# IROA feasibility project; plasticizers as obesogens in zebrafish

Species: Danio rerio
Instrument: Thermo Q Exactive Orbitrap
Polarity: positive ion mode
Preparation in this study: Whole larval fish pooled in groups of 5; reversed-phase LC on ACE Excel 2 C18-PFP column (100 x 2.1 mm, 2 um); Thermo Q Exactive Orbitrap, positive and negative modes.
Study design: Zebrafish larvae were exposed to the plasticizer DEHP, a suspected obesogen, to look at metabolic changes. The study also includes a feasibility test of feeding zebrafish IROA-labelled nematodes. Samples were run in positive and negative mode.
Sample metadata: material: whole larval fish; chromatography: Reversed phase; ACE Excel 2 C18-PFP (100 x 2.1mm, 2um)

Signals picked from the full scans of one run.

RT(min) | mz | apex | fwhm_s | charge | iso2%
0.59 | 126.998 | 1.5e5 | 2 | - | -
0.59 | 114.004 | 1.4e5 | 2 | - | -
0.59 | 118.035 | 1.4e5 | 2 | - | -
0.59 | 135.000 | 1.3e5 | 2 | - | -
0.59 | 199.927 | 1.3e5 | 3 | - | -
0.59 | 123.483 | 1.2e5 | 2 | - | -
0.59 | 106.539 | 1.2e5 | 2 | - | -
0.59 | 70.979 | 1.2e5 | 1 | - | -
0.59 | 86.026 | 1.1e5 | 2 | - | -
0.59 | 155.030 | 1.1e5 | 2 | - | -
0.59 | 132.489 | 9.7e4 | 2 | - | -
0.59 | 136.509 | 9.5e4 | 2 | - | -
0.59 | 263.933 | 8.6e4 | 1 | - | -
0.59 | 138.986 | 7.8e4 | 24 | - | -
0.59 | 103.526 | 6.4e4 | 2 | - | -
0.59 | 146.975 | 5.9e4 | 2 | - | -
0.59 | 116.002 | 5.6e4 | 2 | - | -
0.59 | 283.940 | 5.5e4 | 1 | - | -
0.59 | 274.949 | 5.4e4 | 2 | - | -
0.59 | 102.532 | 5.3e4 | 3 | - | -
0.59 | 138.511 | 5.3e4 | 1 | - | -
0.59 | 121.036 | 5.1e4 | 1 | - | -
0.59 | 238.883 | 4.8e4 | 2 | - | -
0.60 | 88.521 | 2.5e5 | 3 | - | -
0.60 | 173.030 | 1.3e5 | 3 | - | -
0.60 | 250.938 | 6.9e4 | 2 | - | -
0.60 | 107.476 | 6.5e4 | 1 | - | -
0.60 | 196.927 | 6.0e4 | 1 | - | -
0.60 | 93.513 | 5.9e4 | 2 | - | -
0.60 | 176.022 | 5.8e4 | 3 | - | -
0.60 | 139.018 | 5.6e4 | 4 | - | -
0.60 | 344.875 | 5.1e4 | 2 | - | -
0.60 | 84.034 | 4.3e4 | 3 | - | -
0.60 | 140.961 | 1.2e5 | 3 | - | -
0.60 | 182.902 | 7.8e4 | 2 | - | -
0.60 | 235.962 | 5.5e4 | 2 | - | -
0.60 | 80.993 | 5.0e4 | 1 | - | -
0.60 | 195.926 | 4.9e4 | 2 | - | -
0.60 | 256.895 | 4.4e4 | 2 | - | -
0.60 | 164.040 | 4.3e4 | 2 | - | -
0.60 | 139.497 | 6.1e4 | 3 | - | -
0.60 | 140.486 | 4.9e4 | 2 | - | -
0.60 | 94.530 | 3.6e4 | 2 | - | -
0.61 | 195.968 | 1.4e5 | 4 | - | -
0.61 | 215.982 | 3.9e4 | 4 | - | -
0.61 | 223.963 | 3.8e4 | 3 | - | -
0.61 | 136.931 | 7.6e4 | 3 | - | -
0.61 | 102.518 | 7.8e4 | 4 | - | -
0.62 | 149.992 | 4.2e4 | 1 | - | -
0.63 | 115.086 | 1.7e5 | 2 | - | -
0.63 | 173.997 | 9.4e4 | 2 | - | -
0.63 | 124.015 | 5.1e4 | 3 | - | -
0.63 | 117.576 | 4.7e4 | 2 | - | -
0.63 | 170.505 | 3.8e4 | 1 | - | -
0.63 | 201.993 | 2.5e5 | 2 | 1 | -
0.63 | 84.081 | 9.4e4 | 4 | - | -
0.63 | 129.102 | 9.0e4 | 2 | - | -
0.63 | 204.956 | 8.8e4 | 2 | - | -
0.63 | 231.065 | 6.8e4 | 2 | - | -
0.63 | 148.110 | 6.0e4 | 2 | - | -
0.63 | 253.047 | 4.1e4 | 2 | - | -
0.63 | 282.905 | 3.8e4 | 2 | - | -
0.63 | 124.037 | 5.5e4 | 4 | - | -
0.63 | 200.959 | 4.7e4 | 2 | - | -
0.63 | 195.979 | 4.2e4 | 2 | - | -
0.63 | 96.042 | 4.2e4 | 3 | - | -
0.64 | 170.957 | 1.8e5 | 3 | - | -
0.64 | 155.079 | 1.5e5 | 2 | - | -
0.64 | 80.948 | 9.2e4 | 3 | - | -
0.64 | 395.037 | 5.1e4 | 2 | - | -
0.64 | 272.945 | 4.8e4 | 2 | - | -
0.64 | 194.945 | 4.7e4 | 2 | - | -
0.64 | 193.974 | 4.6e4 | 3 | - | -
0.64 | 196.961 | 4.3e4 | 2 | - | -
0.64 | 356.909 | 1.5e5 | 2 | - | -
0.64 | 327.051 | 1.4e5 | 2 | - | -
0.64 | 259.064 | 1.4e5 | 2 | 1 | -
0.64 | 216.922 | 1.3e5 | 2 | - | -
0.64 | 177.061 | 1.1e5 | 2 | - | -
0.64 | 424.895 | 9.4e4 | 2 | - | -
0.64 | 492.884 | 5.3e4 | 2 | - | -
0.64 | 118.972 | 5.0e4 | 2 | - | -
0.64 | 275.037 | 4.5e4 | 2 | - | -
0.65 | 498.902 | 2.2e5 | 2 | 1 | -
0.65 | 156.948 | 1.8e5 | 2 | - | -
0.65 | 326.886 | 1.7e5 | 1 | - | -
0.65 | 514.876 | 1.6e5 | 2 | - | -
0.65 | 134.966 | 1.5e5 | 2 | - | -
0.65 | 566.887 | 1.4e5 | 2 | 1 | -
0.65 | 462.860 | 1.3e5 | 1 | - | -
0.65 | 582.861 | 1.3e5 | 1 | - | -
0.65 | 236.907 | 1.1e5 | 2 | - | -
0.65 | 207.051 | 1.1e5 | 2 | 1 | -
0.65 | 702.862 | 1.0e5 | 1 | - | -
0.65 | 634.873 | 9.8e4 | 2 | - | -
0.65 | 650.848 | 8.1e4 | 2 | - | -
0.65 | 530.847 | 6.7e4 | 1 | - | -
0.65 | 440.870 | 6.5e4 | 2 | - | -
0.65 | 185.068 | 5.9e4 | 2 | - | -
0.65 | 770.851 | 5.7e4 | 1 | - | -
0.65 | 343.024 | 5.7e4 | 2 | - | -
0.65 | 786.829 | 5.5e4 | 1 | - | -
0.65 | 193.131 | 5.0e4 | 3 | - | -
0.65 | 218.920 | 4.8e4 | 2 | - | -
0.65 | 210.977 | 4.1e4 | 1 | - | -
0.65 | 160.968 | 3.9e4 | 2 | - | -
0.65 | 838.834 | 3.7e4 | 1 | - | -
0.65 | 124.922 | 2.2e5 | 1 | - | -
0.65 | 304.895 | 1.8e5 | 2 | - | -
0.65 | 394.873 | 1.7e5 | 1 | - | -
0.65 | 274.873 | 1.2e5 | 1 | - | -
0.65 | 372.883 | 8.6e4 | 2 | - | -
0.65 | 232.896 | 6.8e4 | 2 | - | -
0.65 | 172.922 | 6.6e4 | 2 | - | -
0.65 | 192.910 | 5.2e4 | 2 | - | -
0.65 | 598.839 | 5.0e4 | 1 | - | -
0.65 | 98.000 | 4.9e4 | 2 | - | -
0.65 | 320.869 | 4.8e4 | 2 | - | -
0.65 | 79.990 | 4.7e4 | 2 | - | -
0.65 | 150.940 | 4.4e4 | 2 | - | -
0.65 | 105.042 | 4.3e4 | 2 | - | -
0.65 | 666.822 | 4.1e4 | 1 | - | -
0.65 | 98.996 | 3.8e4 | 3 | - | -
0.66 | 168.077 | 8.4e4 | 3 | - | -
0.66 | 268.027 | 7.7e4 | 2 | - | -
0.66 | 336.013 | 5.7e4 | 2 | - | -
0.66 | 96.922 | 4.7e4 | 2 | - | -
0.66 | 112.896 | 3.8e4 | 2 | - | -
0.66 | 164.920 | 1.5e5 | 2 | - | -
0.66 | 216.014 | 1.4e5 | 2 | - | -
0.66 | 194.033 | 1.2e5 | 2 | - | -
0.66 | 180.894 | 8.5e4 | 2 | - | -
0.66 | 170.032 | 4.1e4 | 2 | - | -
0.67 | 142.939 | 2.5e5 | 2 | - | -
0.67 | 277.078 | 1.3e5 | 1 | - | -
0.67 | 120.003 | 1.2e5 | 1 | - | -
0.67 | 115.579 | 5.7e4 | 2 | - | -
0.67 | 180.903 | 5.7e4 | 2 | - | -
0.67 | 231.072 | 5.5e4 | 1 | - | -
0.67 | 124.584 | 4.9e4 | 3 | - | -
0.67 | 240.029 | 4.1e4 | 1 | - | -
0.67 | 150.014 | 1.8e5 | 2 | - | -
0.67 | 224.057 | 1.1e5 | 2 | - | -
0.67 | 164.008 | 1.0e5 | 2 | - | -
0.67 | 239.069 | 1.0e5 | 2 | - | -
0.67 | 219.082 | 9.8e4 | 1 | - | -
0.67 | 164.930 | 8.5e4 | 3 | - | -
0.67 | 352.908 | 4.3e4 | 2 | - | -
0.67 | 142.948 | 2.7e5 | 3 | - | -
0.67 | 274.931 | 1.7e5 | 2 | - | -
0.67 | 196.954 | 1.1e5 | 2 | - | -
0.67 | 158.922 | 6.8e4 | 2 | - | -
0.67 | 223.074 | 4.5e4 | 2 | - | -
0.68 | 128.032 | 2.3e5 | 2 | - | -
0.68 | 206.081 | 2.2e5 | 1 | 2 | -
0.68 | 133.544 | 1.4e5 | 2 | - | -
0.68 | 136.482 | 1.1e5 | 2 | - | -
0.68 | 129.576 | 1.0e5 | 2 | - | -
0.68 | 175.471 | 8.0e4 | 2 | - | -
0.68 | 143.051 | 7.8e4 | 2 | - | -
0.68 | 287.032 | 6.9e4 | 2 | - | -
0.68 | 283.018 | 6.4e4 | 2 | - | -
0.68 | 153.555 | 5.6e4 | 2 | - | -
0.68 | 134.561 | 5.1e4 | 2 | - | -
0.68 | 286.025 | 4.4e4 | 2 | - | -
0.68 | 122.036 | 3.9e4 | 2 | - | -
0.68 | 205.578 | 3.7e4 | 1 | - | -
0.68 | 138.582 | 3.7e4 | 2 | - | -
0.68 | 163.063 | 2.7e5 | 2 | 2 | -
0.68 | 171.025 | 2.5e5 | 1 | - | -
0.68 | 86.065 | 2.3e5 | 2 | - | -
0.68 | 161.128 | 2.2e5 | 2 | - | -
0.68 | 145.487 | 1.9e5 | 2 | - | -
0.68 | 113.053 | 1.5e5 | 2 | - | -
0.68 | 269.976 | 1.4e5 | 2 | - | -
0.68 | 182.533 | 1.4e5 | 2 | - | -
0.68 | 151.087 | 1.2e5 | 2 | - | -
0.68 | 157.073 | 1.2e5 | 3 | - | -
0.68 | 150.535 | 9.9e4 | 2 | - | -
0.68 | 395.190 | 9.4e4 | 2 | - | -
0.68 | 151.052 | 8.4e4 | 2 | - | -
0.68 | 186.101 | 8.4e4 | 2 | - | -
0.68 | 172.952 | 8.4e4 | 1 | - | -
0.68 | 200.013 | 7.2e4 | 1 | - | -
0.68 | 162.043 | 6.9e4 | 2 | - | -
0.68 | 147.989 | 6.5e4 | 2 | - | -
0.68 | 334.897 | 5.7e4 | 2 | - | -
0.68 | 262.139 | 5.4e4 | 1 | - | -
0.68 | 145.097 | 5.4e4 | 2 | - | -
0.68 | 156.994 | 5.2e4 | 2 | - | -
0.68 | 205.454 | 5.1e4 | 2 | - | -
0.68 | 373.208 | 4.7e4 | 1 | - | -
0.68 | 255.070 | 4.5e4 | 1 | - | -
0.68 | 220.130 | 4.4e4 | 2 | - | -
0.68 | 162.019 | 4.1e4 | 1 | - | -
0.68 | 105.082 | 4.1e4 | 2 | - | -
0.68 | 234.957 | 3.9e4 | 2 | - | -
0.68 | 180.029 | 3.8e4 | 1 | - | -
0.68 | 347.954 | 3.8e4 | 2 | - | -
0.68 | 179.513 | 3.7e4 | 2 | - | -
0.68 | 198.001 | 3.6e4 | 3 | - | -
0.69 | 176.116 | 2.6e5 | 2 | - | -
0.69 | 154.941 | 2.4e5 | 3 | - | -
0.69 | 155.043 | 2.0e5 | 2 | - | -
0.69 | 271.060 | 1.8e5 | 3 | 1 | -
0.69 | 203.129 | 1.8e5 | 2 | - | -
0.69 | 193.929 | 1.3e5 | 2 | - | -
0.69 | 329.942 | 1.2e5 | 2 | 1 | -
0.69 | 131.064 | 1.1e5 | 2 | - | -
0.69 | 70.065 | 1.0e5 | 2 | - | -
0.69 | 257.124 | 9.1e4 | 1 | - | -
0.69 | 323.032 | 8.1e4 | 2 | - | -
0.69 | 275.934 | 6.9e4 | 2 | - | -
0.69 | 104.075 | 5.6e4 | 2 | - | -
0.69 | 211.940 | 5.6e4 | 2 | - | -
0.69 | 158.092 | 5.3e4 | 2 | - | -
0.69 | 217.960 | 5.2e4 | 2 | - | -
0.69 | 109.029 | 5.1e4 | 4 | - | -
0.69 | 107.493 | 4.7e4 | 1 | - | -
0.69 | 176.980 | 4.7e4 | 2 | - | -
0.69 | 213.978 | 4.6e4 | 2 | - | -
0.69 | 164.957 | 3.7e4 | 1 | - | -
0.69 | 193.082 | 2.6e5 | 2 | 1 | -
0.69 | 197.988 | 2.6e5 | 2 | - | -
0.69 | 294.905 | 2.5e5 | 2 | - | -
0.69 | 148.004 | 2.5e5 | 2 | - | -
0.69 | 196.962 | 2.1e5 | 2 | - | -
0.69 | 136.931 | 1.8e5 | 2 | - | -
0.69 | 261.037 | 1.1e5 | 3 | - | -
0.69 | 128.006 | 1.0e5 | 2 | - | -
0.69 | 170.011 | 1.0e5 | 2 | - | -
0.69 | 176.962 | 9.8e4 | 2 | - | -
0.69 | 223.963 | 9.2e4 | 2 | - | -
0.69 | 236.927 | 8.6e4 | 2 | - | -
0.69 | 227.113 | 8.4e4 | 2 | - | -
0.69 | 218.984 | 7.2e4 | 3 | - | -
0.69 | 87.055 | 6.7e4 | 2 | - | -
0.69 | 243.026 | 6.4e4 | 3 | - | -
0.69 | 252.917 | 6.2e4 | 2 | - | -
0.69 | 284.078 | 6.2e4 | 1 | - | -
0.69 | 175.971 | 4.6e4 | 2 | - | -
0.69 | 241.974 | 4.4e4 | 2 | - | -
0.69 | 234.939 | 4.2e4 | 2 | - | -
0.69 | 407.919 | 3.8e4 | 2 | - | -
0.69 | 184.969 | 3.8e4 | 3 | - | -
0.69 | 295.904 | 3.7e4 | 2 | - | -
0.69 | 132.520 | 3.6e4 | 2 | - | -
0.69 | 116.011 | 1.9e5 | 2 | - | -
0.69 | 216.063 | 1.8e5 | 2 | - | -
0.69 | 113.107 | 1.2e5 | 2 | - | -
0.69 | 74.023 | 9.9e4 | 3 | - | -
0.69 | 121.012 | 9.5e4 | 3 | - | -
0.69 | 100.988 | 6.9e4 | 2 | - | -
0.69 | 284.135 | 6.7e4 | 2 | - | -
0.69 | 200.947 | 5.9e4 | 3 | - | -
0.69 | 220.093 | 5.4e4 | 3 | - | -
0.69 | 145.061 | 4.5e4 | 2 | - | -
0.69 | 232.166 | 4.2e4 | 1 | - | -
0.69 | 258.924 | 4.0e4 | 2 | - | -
0.69 | 296.903 | 3.8e4 | 2 | - | -
0.70 | 173.021 | 9.1e4 | 2 | - | -
0.70 | 190.002 | 6.6e4 | 3 | - | -
0.70 | 229.906 | 6.4e4 | 2 | - | -
0.70 | 140.011 | 5.2e4 | 3 | - | -
0.70 | 163.071 | 2.7e5 | 3 | - | -
0.71 | 131.930 | 1.5e5 | 3 | - | -
0.71 | 170.092 | 8.3e4 | 2 | - | -
0.71 | 148.073 | 1.4e5 | 1 | - | -
0.71 | 231.028 | 7.3e4 | 2 | - | -
0.71 | 206.124 | 6.9e4 | 1 | - | -
0.71 | 232.139 | 6.3e4 | 2 | - | -
0.71 | 185.032 | 4.8e4 | 1 | - | -
0.71 | 172.957 | 3.1e5 | 3 | - | -
0.71 | 269.018 | 2.8e5 | 2 | - | -
0.71 | 119.082 | 1.8e5 | 2 | - | -
0.71 | 186.999 | 1.5e5 | 2 | - | -
0.71 | 142.047 | 1.4e5 | 2 | - | -
0.71 | 101.071 | 1.3e5 | 3 | - | -
0.71 | 149.940 | 8.7e4 | 3 | - | -
0.71 | 190.082 | 5.2e4 | 3 | - | -
0.71 | 240.019 | 4.6e4 | 2 | - | -
0.71 | 241.022 | 4.1e4 | 2 | - | -
0.72 | 74.060 | 2.5e5 | 4 | - | -
0.72 | 287.027 | 4.9e4 | 2 | - | -
0.72 | 93.065 | 4.3e4 | 2 | - | -
0.72 | 219.026 | 4.1e4 | 2 | - | -
0.72 | 76.076 | 4.0e4 | 2 | - | -
0.72 | 145.049 | 1.8e5 | 3 | - | -
0.72 | 127.039 | 1.7e5 | 3 | - | -
0.72 | 85.028 | 1.6e5 | 3 | - | -
0.72 | 265.023 | 1.5e5 | 2 | 1 | -
0.72 | 177.087 | 6.4e4 | 2 | - | -
0.73 | 132.066 | 2.7e5 | 2 | - | -
0.73 | 180.087 | 2.4e5 | 3 | - | -
0.73 | 130.526 | 2.1e5 | 2 | - | -
0.73 | 148.536 | 1.0e5 | 2 | - | -
0.73 | 102.535 | 4.4e4 | 6 | - | -
0.73 | 84.044 | 2.1e5 | 4 | - | -
0.73 | 151.039 | 1.3e5 | 2 | 2 | -
0.73 | 140.033 | 9.0e4 | 2 | - | -
0.73 | 128.023 | 7.4e4 | 2 | - | -
0.73 | 119.018 | 5.5e4 | 2 | - | -
0.73 | 152.037 | 4.9e4 | 2 | - | -
0.73 | 285.119 | 4.1e4 | 2 | - | -
0.73 | 280.995 | 3.7e4 | 2 | - | -
0.74 | 89.035 | 1.4e5 | 50 | - | -
0.74 | 99.513 | 6.2e4 | 3 | - | -
0.74 | 119.045 | 5.8e4 | 3 | - | -
0.74 | 167.092 | 5.4e4 | 3 | - | -
0.74 | 234.108 | 9.2e4 | 3 | - | -
0.74 | 284.105 | 5.6e4 | 2 | - | -
0.74 | 157.537 | 5.1e4 | 2 | - | -
0.75 | 170.042 | 2.0e5 | 2 | - | -
0.75 | 142.977 | 1.2e5 | 2 | - | -
0.75 | 160.987 | 1.2e5 | 2 | - | -
0.75 | 144.992 | 1.0e5 | 65 | - | -
0.75 | 169.045 | 5.7e4 | 2 | - | -
0.75 | 326.107 | 5.1e4 | 3 | - | -
0.75 | 149.057 | 4.9e4 | 3 | - | -
0.75 | 199.975 | 4.7e4 | 2 | - | -
0.75 | 107.967 | 3.9e4 | 2 | - | -
0.75 | 90.548 | 3.7e4 | 3 | - | -
0.75 | 184.003 | 7.1e4 | 2 | - | -
0.75 | 177.062 | 5.7e4 | 2 | - | -
0.75 | 261.119 | 4.5e4 | 3 | - | -
0.75 | 221.076 | 3.7e4 | 2 | - | -
0.76 | 102.091 | 4.2e4 | 10 | - | -
0.76 | 188.035 | 1.6e5 | 2 | - | -
0.76 | 149.027 | 9.4e4 | 2 | - | -
0.76 | 124.526 | 4.2e4 | 3 | - | -
0.77 | 118.061 | 2.0e5 | 2 | - | -
0.77 | 150.113 | 1.6e5 | 2 | - | -
0.77 | 122.586 | 1.4e5 | 2 | - | -
0.77 | 198.084 | 7.2e4 | 2 | - | -
0.77 | 164.109 | 6.3e4 | 2 | - | -
0.77 | 173.042 | 6.3e4 | 2 | - | -
0.77 | 248.087 | 4.1e4 | 3 | - | -
0.77 | 83.022 | 1.6e5 | 6 | - | -
0.77 | 207.098 | 1.5e5 | 2 | 1 | -
0.77 | 189.134 | 1.0e5 | 3 | - | -
0.77 | 76.076 | 8.4e4 | 2 | - | -
0.77 | 93.020 | 3.8e4 | 2 | - | -
0.78 | 211.551 | 3.0e5 | 3 | 2 | -
0.78 | 177.007 | 2.7e5 | 2 | - | -
0.78 | 365.106 | 1.8e5 | 2 | 1 | -
0.78 | 93.055 | 1.6e5 | 2 | - | -
0.78 | 192.979 | 1.2e5 | 2 | - | -
0.78 | 112.028 | 1.1e5 | 2 | - | -
0.78 | 79.520 | 8.2e4 | 5 | - | -
0.78 | 107.031 | 8.0e4 | 2 | - | -
0.78 | 75.044 | 5.9e4 | 2 | - | -
0.78 | 237.062 | 5.8e4 | 2 | - | -
0.78 | 223.987 | 5.7e4 | 330 | - | -
0.78 | 360.149 | 2.4e5 | 3 | 1 | -
0.78 | 200.044 | 1.3e5 | 3 | 2 | -
0.78 | 204.097 | 4.7e4 | 5 | - | -
0.78 | 195.047 | 1.4e5 | 3 | 2 | -
0.78 | 356.076 | 6.8e4 | 2 | - | -
0.78 | 175.144 | 6.4e4 | 2 | - | -
0.78 | 220.557 | 5.9e4 | 2 | - | -
0.78 | 183.539 | 5.7e4 | 2 | - | -
0.78 | 274.092 | 5.7e4 | 3 | - | -
0.78 | 90.549 | 4.1e4 | 5 | - | -
0.79 | 87.044 | 1.6e5 | 2 | 1 | -
0.79 | 177.135 | 1.3e5 | 2 | 1 | -
0.79 | 292.103 | 6.7e4 | 2 | - | -
0.79 | 332.093 | 4.5e4 | 3 | - | -
0.79 | 90.091 | 4.0e4 | 2 | - | -
0.79 | 86.060 | 1.1e5 | 3 | - | -
0.79 | 152.584 | 5.8e4 | 2 | - | -
0.80 | 235.165 | 2.1e5 | 1 | 1 | -
0.80 | 92.522 | 1.8e5 | 7 | - | -
0.80 | 143.579 | 1.2e5 | 2 | - | -
0.80 | 119.083 | 1.1e5 | 3 | - | -
0.80 | 128.521 | 9.9e4 | 2 | - | -
0.80 | 114.055 | 9.4e4 | 3 | - | -
0.80 | 137.527 | 8.3e4 | 2 | - | -
0.80 | 134.117 | 8.0e4 | 2 | - | -
0.80 | 181.033 | 6.3e4 | 2 | - | -
0.80 | 205.081 | 5.4e4 | 2 | - | -
0.80 | 128.951 | 5.0e4 | 8 | - | -
0.80 | 70.514 | 3.8e4 | 5 | - | -
0.80 | 218.113 | 3.8e4 | 2 | - | -
0.80 | 116.046 | 6.8e4 | 2 | - | -
0.80 | 113.032 | 6.7e4 | 2 | - | -
0.81 | 81.014 | 7.7e4 | 39 | - | -
0.81 | 148.113 | 6.7e4 | 4 | - | -
0.82 | 90.503 | 4.8e4 | 2 | - | -
0.82 | 204.087 | 3.6e4 | 8 | - | -
0.82 | 191.102 | 1.6e5 | 3 | 1 | -
0.82 | 115.086 | 1.3e5 | 3 | - | -
0.82 | 79.520 | 9.6e4 | 2 | - | -
0.82 | 105.104 | 1.3e5 | 3 | - | -
0.82 | 243.183 | 6.3e4 | 1 | - | -
0.82 | 111.518 | 3.9e4 | 3 | - | -
0.83 | 280.051 | 4.6e4 | 4 | - | -
0.84 | 97.029 | 2.5e5 | 5 | - | -
0.84 | 522.201 | 1.5e5 | 3 | 1 | -
0.84 | 90.503 | 4.5e4 | 7 | - | -
0.84 | 527.159 | 1.6e5 | 3 | 1 | -
